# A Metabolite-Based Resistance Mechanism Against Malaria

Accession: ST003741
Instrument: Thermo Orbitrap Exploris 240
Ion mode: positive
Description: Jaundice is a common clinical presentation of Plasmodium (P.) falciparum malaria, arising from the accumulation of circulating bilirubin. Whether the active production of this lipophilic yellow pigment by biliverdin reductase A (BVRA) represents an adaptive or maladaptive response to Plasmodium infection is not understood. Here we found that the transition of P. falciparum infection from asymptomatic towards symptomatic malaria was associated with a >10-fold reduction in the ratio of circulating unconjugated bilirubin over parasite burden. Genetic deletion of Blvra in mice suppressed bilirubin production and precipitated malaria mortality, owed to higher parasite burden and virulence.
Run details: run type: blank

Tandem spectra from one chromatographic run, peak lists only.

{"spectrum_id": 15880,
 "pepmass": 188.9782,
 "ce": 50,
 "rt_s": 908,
 "mz": [65.0540, 44.1728, 48.8703],
 "abundance": [100, 99, 93]}

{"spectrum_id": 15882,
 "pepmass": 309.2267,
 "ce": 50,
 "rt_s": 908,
 "mz": [59.0492, 128.3385, 135.3793, 224.7921, 244.4257],
 "abundance": [100, 99, 83, 75, 71]}

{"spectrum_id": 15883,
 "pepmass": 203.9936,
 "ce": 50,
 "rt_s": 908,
 "mz": [125.6195, 55.9979, 117.9451, 107.4090, 126.6489, 163.9561],
 "abundance": [100, 99, 98, 92, 86, 81]}

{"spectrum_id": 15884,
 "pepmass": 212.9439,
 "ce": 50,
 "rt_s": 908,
 "mz": [154.1994, 84.8131, 66.7338, 95.3428, 94.1976, 61.7257, 128.2560, 59.2092, 148.0695],
 "abundance": [100, 98, 96, 94, 91, 90, 90, 85, 81]}

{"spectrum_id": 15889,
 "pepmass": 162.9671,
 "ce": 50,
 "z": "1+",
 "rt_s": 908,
 "mz": [45.0334, 51.5377, 88.0437, 41.1945, 53.6767, 84.9637, 40.1336],
 "abundance": [100, 94, 93, 92, 89, 86, 85]}

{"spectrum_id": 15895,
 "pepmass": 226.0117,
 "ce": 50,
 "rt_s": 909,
 "mz": [67.6730, 101.9929, 104.1547],
 "abundance": [100, 99, 85]}

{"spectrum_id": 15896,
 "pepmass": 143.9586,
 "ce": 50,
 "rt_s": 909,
 "mz": [72.0808, 88.4872, 60.8773, 61.2423, 65.1083, 68.1885, 48.2659],
 "abundance": [100, 45, 44, 44, 43, 40, 38]}

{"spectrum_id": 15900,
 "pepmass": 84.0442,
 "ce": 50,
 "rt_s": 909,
 "mz": [84.0446, 42.0338, 68.0770],
 "abundance": [100, 48, 35]}

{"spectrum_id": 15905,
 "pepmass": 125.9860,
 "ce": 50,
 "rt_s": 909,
 "mz": [84.9597, 84.8600, 56.7703],
 "abundance": [100, 58, 50]}

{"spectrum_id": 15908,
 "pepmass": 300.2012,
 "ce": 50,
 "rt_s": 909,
 "mz": [241.6487, 89.0599, 144.3912, 103.5884, 274.4153, 132.5490],
 "abundance": [100, 95, 94, 91, 87, 81]}

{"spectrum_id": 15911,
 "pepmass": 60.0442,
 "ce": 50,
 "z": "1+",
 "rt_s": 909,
 "mz": [60.0443, 43.0178, 42.0338, 43.9147],
 "abundance": [100, 35, 2, 1]}

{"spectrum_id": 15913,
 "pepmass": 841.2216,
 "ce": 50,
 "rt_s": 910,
 "mz": [568.9116, 606.6056, 411.6514],
 "abundance": [100, 99, 87]}
